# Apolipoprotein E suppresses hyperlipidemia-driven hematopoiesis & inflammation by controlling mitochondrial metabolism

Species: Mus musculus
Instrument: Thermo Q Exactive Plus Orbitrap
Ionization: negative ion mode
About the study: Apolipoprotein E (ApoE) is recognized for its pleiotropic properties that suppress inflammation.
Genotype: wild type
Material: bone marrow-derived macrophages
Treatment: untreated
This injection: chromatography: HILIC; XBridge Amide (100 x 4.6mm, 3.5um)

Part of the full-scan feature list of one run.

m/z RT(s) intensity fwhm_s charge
266.963 528 2.8e5 8 -
499.040 528 2.6e5 26 -
362.082 528 1.9e5 11 -
116.927 528 1.9e5 11 -
316.890 528 1.9e5 7 -
581.045 528 1.8e5 20 -
430.970 528 1.7e5 10 -
116.987 528 1.1e5 13 -
773.004 529 1.4e6 18 -
698.034 529 1.3e6 13 1
373.011 529 1.3e6 44 -
692.997 529 1.1e6 23 -
780.039 529 1.0e6 11 1
209.005 529 9.9e5 47 -
140.997 529 9.0e5 11 -
141.005 529 7.7e5 34 -
455.014 529 7.6e5 46 -
586.946 529 6.6e5 10 -
855.008 529 6.4e5 16 -
775.002 529 4.9e5 20 -
668.950 529 4.9e5 8 -
619.024 529 4.7e5 16 -
786.026 529 4.3e5 50 -
748.959 529 3.4e5 8 -
228.049 529 3.4e5 10 -
267.997 529 2.6e5 8 -
290.010 529 2.5e5 13 -
140.982 529 2.1e5 10 -
222.928 529 2.1e5 13 -
275.032 531 8.9e5 8 -
862.043 531 5.2e5 13 -
187.991 531 4.8e5 13 -
141.033 531 4.6e5 44 -
306.087 531 4.5e5 15 -
704.020 531 3.0e5 20 -
432.004 531 2.8e5 10 -
117.104 531 2.6e5 11 -
788.543 531 2.0e5 10 -
463.013 531 1.8e5 13 -
386.817 531 1.8e5 13 -
870.547 531 1.7e5 8 -
702.062 533 5.9e5 10 -
280.078 533 3.1e5 13 -
829.544 533 2.9e5 10 -
124.295 533 2.7e5 25 -
372.013 533 2.5e5 11 -
868.031 533 2.3e5 23 -
253.093 533 2.0e5 21 -
222.981 533 1.7e5 8 -
304.071 534 9.4e5 16 -
620.058 534 8.3e5 10 -
692.002 534 5.9e5 28 -
82.003 534 4.8e5 16 -
535.026 534 4.3e5 13 -
350.001 534 3.9e5 10 -
774.006 534 3.8e5 21 -
289.017 534 3.5e5 13 -
784.066 534 3.2e5 7 -
856.011 534 2.6e5 20 1
388.604 534 2.6e5 13 -
305.217 534 2.5e5 23 -
223.058 534 2.5e5 101 -
116.840 534 2.1e5 15 -
304.877 534 2.1e5 13 -
470.088 534 1.5e5 10 -
454.016 534 1.5e5 10 -
323.097 536 4.0e5 18 -
140.993 536 2.3e5 11 -
241.093 537 1.0e6 20 -
744.021 537 8.0e5 21 -
867.029 537 5.7e5 13 -
537.017 537 5.5e5 31 -
303.920 537 3.9e5 11 -
529.989 537 3.7e5 20 -
305.168 537 3.0e5 31 -
140.981 537 2.9e5 28 -
196.059 537 1.9e5 16 -
70.451 537 1.5e5 47 -
201.114 539 3.6e5 7 -
223.109 539 3.6e5 60 -
701.028 539 2.8e5 63 -
141.800 541 3.6e5 21 -
140.989 541 2.9e5 42 -
826.025 542 6.7e5 46 1
703.021 542 5.5e5 24 2
472.038 542 4.2e5 54 -
387.303 542 2.0e5 21 -
343.063 542 1.9e5 13 -
141.064 544 1.3e6 20 -
797.550 544 1.3e6 57 -
261.059 544 1.2e6 18 -
785.024 544 9.5e5 31 -
387.001 544 9.3e5 21 -
120.038 544 4.4e5 16 -
386.824 544 2.5e5 13 -
223.142 544 2.3e5 20 -
471.145 544 2.3e5 117 -
226.028 544 2.2e5 11 -
136.992 544 1.4e5 16 -
548.362 544 1.2e5 8 -
85.030 546 4.5e5 26 -
141.043 546 2.7e5 23 -
404.088 546 1.9e5 15 -
158.910 546 1.5e5 16 -
131.035 547 9.7e5 21 -
359.120 547 3.9e5 13 -
180.088 547 1.9e5 13 -
141.138 549 3.1e5 13 -
141.053 549 3.0e5 55 -
387.235 549 2.6e5 46 -
99.006 549 1.9e5 21 -
403.084 551 1.4e6 20 -
149.046 551 9.6e5 21 -
153.017 551 4.1e5 20 -
385.455 551 3.8e5 24 -
238.093 551 3.5e5 20 -
201.038 551 3.2e5 21 -
221.067 551 2.8e5 26 -
88.564 551 2.4e5 75 -
297.036 551 1.4e5 15 -
323.086 551 1.3e5 16 -
141.028 552 1.1e6 24 -
141.006 552 9.7e5 31 -
785.526 552 3.9e5 44 -
95.014 552 2.0e5 16 -
675.045 552 2.0e5 11 -
97.027 552 1.9e5 31 -
880.056 554 9.6e5 67 -
140.997 554 9.1e5 41 -
125.025 554 2.8e5 18 -
155.033 554 2.4e5 33 -
141.036 555 1.4e6 44 -
222.672 555 6.3e5 11 -
82.003 555 6.0e5 31 -
306.134 555 4.6e5 44 -
386.231 555 4.4e5 49 -
388.615 555 3.1e5 21 -
467.969 555 2.8e5 29 -
158.911 555 1.9e5 10 -
468.754 555 1.8e5 26 -
305.578 557 8.2e5 33 -
223.367 559 9.3e5 16 -
470.088 559 3.0e5 33 -
187.098 560 1.3e6 8 -
551.077 560 4.8e5 20 -
209.080 560 3.5e5 8 -
466.933 560 2.9e5 39 -
633.093 560 2.8e5 23 -
117.260 560 2.7e5 152 -
468.666 560 1.8e5 23 -
61.227 562 1.3e6 91 -
838.553 562 1.2e6 59 -
70.339 562 7.4e5 41 -
79.452 562 7.0e5 39 -
222.332 562 5.9e5 57 -
303.923 562 5.8e5 50 -
385.456 562 4.0e5 13 -
96.759 562 4.0e5 153 -
79.451 562 3.9e5 42 -
222.930 562 3.8e5 85 -
826.527 562 3.5e5 47 -
217.034 562 3.2e5 7 -
511.018 562 2.7e5 29 -
140.981 562 2.5e5 29 -
867.530 562 2.4e5 57 -
141.046 562 2.2e5 31 -
70.452 562 2.0e5 26 -
88.563 562 2.0e5 85 -
581.046 562 1.4e5 15 -
79.563 562 1.2e5 13 -
140.999 564 1.3e6 18 -
879.554 564 8.2e5 46 -
387.047 564 8.2e5 26 -
127.997 564 8.1e5 91 -
550.988 564 4.7e5 98 -
140.898 564 4.0e5 55 -
386.820 564 3.0e5 26 -
304.962 564 2.4e5 20 -
222.982 564 2.1e5 59 -
79.563 564 1.2e5 8 -
715.545 565 9.0e5 33 -
387.053 567 9.8e5 152 -
305.047 567 5.9e5 134 -
223.035 567 5.7e5 132 -
469.002 567 5.1e5 152 -
226.028 567 2.5e5 47 -
111.020 567 1.8e5 21 -
387.001 568 1.1e6 23 -
468.995 568 8.1e5 153 -
387.820 568 5.9e5 18 -
674.544 568 5.5e5 33 -
143.024 568 4.5e5 155 -
304.878 568 3.9e5 26 -
141.137 568 3.3e5 85 -
386.242 568 2.6e5 10 -
142.197 568 2.1e5 62 -
387.304 568 2.1e5 13 -
61.339 568 2.1e5 52 -
137.761 568 1.4e5 21 -
141.031 570 5.6e5 23 -
157.123 572 2.6e5 31 -
143.992 572 2.1e5 11 -
167.021 573 8.6e5 6 -
141.799 573 4.6e5 26 -
388.605 573 3.4e5 75 -
140.991 573 3.2e5 33 -
197.049 573 2.0e5 13 -
141.029 575 7.4e5 20 -
387.047 577 9.0e5 41 -
223.029 577 8.5e5 18 -
245.043 577 8.1e5 8 -
306.128 577 5.3e5 62 -
469.058 577 5.0e5 72 -
386.993 577 4.7e5 21 -
388.611 577 3.8e5 29 -
600.032 577 3.6e5 18 -
135.020 577 2.8e5 109 -
386.819 577 2.5e5 11 -
386.754 577 2.5e5 62 -
199.979 577 1.9e5 23 -
691.192 577 1.8e5 50 -
70.340 578 1.3e6 47 -
305.009 578 1.1e6 155 -
76.258 578 5.1e5 155 -
846.040 578 4.3e5 7 -
813.021 578 3.8e5 47 -
723.030 578 2.8e5 10 -
881.057 578 2.7e5 55 -
305.052 578 2.7e5 29 -
417.037 578 2.5e5 26 -
839.557 578 2.3e5 21 -
284.268 578 1.8e5 44 -
305.005 580 1.3e6 155 -
731.017 580 1.0e6 47 1
354.023 580 7.1e5 18 -
82.003 580 5.6e5 15 -
211.083 580 4.9e5 13 -
518.028 580 4.1e5 20 -
304.877 580 3.5e5 44 3
387.298 580 2.3e5 83 -
469.302 580 1.5e5 8 -
62.187 580 1.3e5 15 -
173.082 581 1.0e6 7 -
195.064 581 3.8e5 7 -
141.041 581 3.5e5 15 -
223.038 581 2.9e5 13 -
404.999 581 2.6e5 44 -
770.560 581 2.5e5 15 -
68.014 581 1.6e5 23 -
108.013 583 9.2e5 16 -
436.026 583 5.5e5 20 -
499.059 583 4.4e5 15 -
272.019 585 6.8e5 18 -
305.000 585 6.1e5 13 -
764.037 585 3.4e5 16 -
852.565 585 3.1e5 18 -
304.962 585 2.4e5 65 -
386.824 585 2.3e5 16 -
253.051 585 2.3e5 16 -
466.937 585 2.0e5 11 -
675.046 585 1.7e5 18 -
386.940 585 1.6e5 15 -
432.028 585 1.4e5 10 -
542.963 585 1.4e5 15 -
744.069 586 1.0e6 18 1
799.053 586 5.2e5 91 -
568.012 586 4.7e5 55 -
540.078 586 3.7e5 16 -
468.985 586 3.1e5 8 -
387.067 586 2.1e5 18 -
91.030 586 1.5e5 11 -
119.973 586 1.5e5 8 -
368.064 588 1.3e6 10 -
308.043 588 1.2e6 10 -
218.011 588 8.0e5 11 -
196.029 588 5.1e5 10 -
303.926 588 4.9e5 33 -
826.073 588 4.9e5 15 -
300.014 588 4.0e5 8 -
222.932 588 3.8e5 13 -
222.677 588 3.3e5 88 -
304.474 588 2.9e5 60 -
386.757 588 2.5e5 28 -
487.003 588 2.3e5 39 -
386.241 588 1.9e5 52 -
199.071 588 1.7e5 11 -
238.994 590 9.1e5 51 -
385.451 590 3.8e5 59 -
390.046 590 3.5e5 10 -
532.069 590 3.2e5 13 -
136.992 590 2.6e5 10 -
466.930 590 1.9e5 13 -
130.051 590 1.9e5 31 -
376.072 591 5.9e5 16 -
130.062 591 5.7e5 16 -
229.081 591 4.7e5 7 -
458.075 591 4.5e5 13 -
223.112 591 3.5e5 31 -
622.085 591 3.1e5 15 -
157.123 591 1.9e5 8 -
140.985 591 1.7e5 18 -
212.066 593 1.2e6 18 -
223.711 593 5.0e5 46 -
294.069 593 4.9e5 16 -
305.170 593 3.2e5 28 -
305.217 593 2.9e5 54 -
569.008 593 2.8e5 47 -
322.995 593 2.6e5 34 -
89.044 593 2.5e5 23 -
156.001 593 2.4e5 34 -
662.015 593 1.8e5 18 -
171.103 593 1.4e5 10 -
692.077 594 5.7e5 13 -
216.099 594 3.0e5 10 -
223.141 594 2.7e5 18 -
61.988 594 1.3e5 15 -
528.066 596 1.1e6 13 1
259.091 596 5.4e5 10 -
176.010 596 2.7e5 10 -
266.079 596 1.6e5 15 -
305.038 598 1.1e6 155 -
610.073 598 7.4e5 13 1
774.083 598 4.1e5 11 -
846.039 598 3.4e5 15 -
165.041 598 3.4e5 8 -
322.001 598 2.8e5 44 -
486.008 599 4.7e5 33 -
222.901 599 3.3e5 106 -
304.835 599 2.7e5 28 -
70.452 599 1.4e5 24 -
141.800 601 6.4e5 13 -
140.240 601 6.2e5 8 -
82.003 601 5.8e5 20 -
158.989 601 2.8e5 46 -
61.340 601 1.9e5 41 -
159.067 603 9.4e5 10 -
181.049 603 4.8e5 8 -
263.051 603 3.3e5 7 -
445.188 603 2.7e5 64 -
744.520 603 2.0e5 29 -
141.670 603 1.7e5 24 -
87.009 604 3.4e5 21 -
305.212 604 2.9e5 20 -
651.013 604 2.7e5 44 -
68.014 604 1.7e5 20 -
223.032 606 1.3e6 125 -
223.139 606 3.3e5 20 -
305.165 606 3.0e5 60 -
386.818 606 2.6e5 18 -
305.084 606 2.1e5 54 -
134.048 606 1.7e5 10 -
131.035 608 7.6e5 10 -
140.992 608 3.1e5 29 -
322.995 608 2.0e5 16 -
745.020 608 1.9e5 15 -
472.106 609 6.4e5 11 -
220.083 609 5.6e5 13 -
636.114 609 4.2e5 11 -
212.091 609 3.0e5 31 -
785.524 609 2.9e5 21 2
157.123 609 2.3e5 11 -
246.042 609 2.1e5 10 -
103.040 609 1.5e5 8 -
390.103 611 1.3e6 11 -
129.020 611 3.3e5 10 -
164.039 611 2.3e5 7 -
141.038 612 1.0e6 18 -
554.111 612 5.5e5 11 -
718.119 612 3.2e5 8 -
826.523 612 2.7e5 8 -
691.191 612 1.8e5 34 -
256.237 612 1.8e5 39 -
221.031 612 1.5e5 34 -
648.049 614 4.8e5 16 -
136.992 614 1.6e5 23 -
64.808 614 9.6e4 18 -
74.025 616 1.4e6 10 -
223.006 616 4.0e5 23 -
812.058 616 2.2e5 10 -
469.306 616 1.3e5 28 -
402.038 617 1.1e6 13 -
484.041 617 9.9e5 13 -
238.031 617 9.7e5 11 -
223.011 617 9.3e5 77 -
566.045 617 6.8e5 11 -
303.927 617 4.1e5 11 -
304.831 617 3.4e5 21 -
386.752 617 2.1e5 16 -
467.968 617 2.1e5 39 -
320.035 619 1.3e6 15 -
341.110 619 5.2e5 15 -
730.054 619 4.5e5 11 -
483.134 619 3.4e5 13 -
282.066 619 3.1e5 13 -
222.982 619 2.2e5 42 -
197.094 619 2.0e5 13 -
71.014 619 1.6e5 23 -
401.131 621 1.1e6 16 -
222.335 621 3.2e5 8 -
120.017 621 2.2e5 29 -
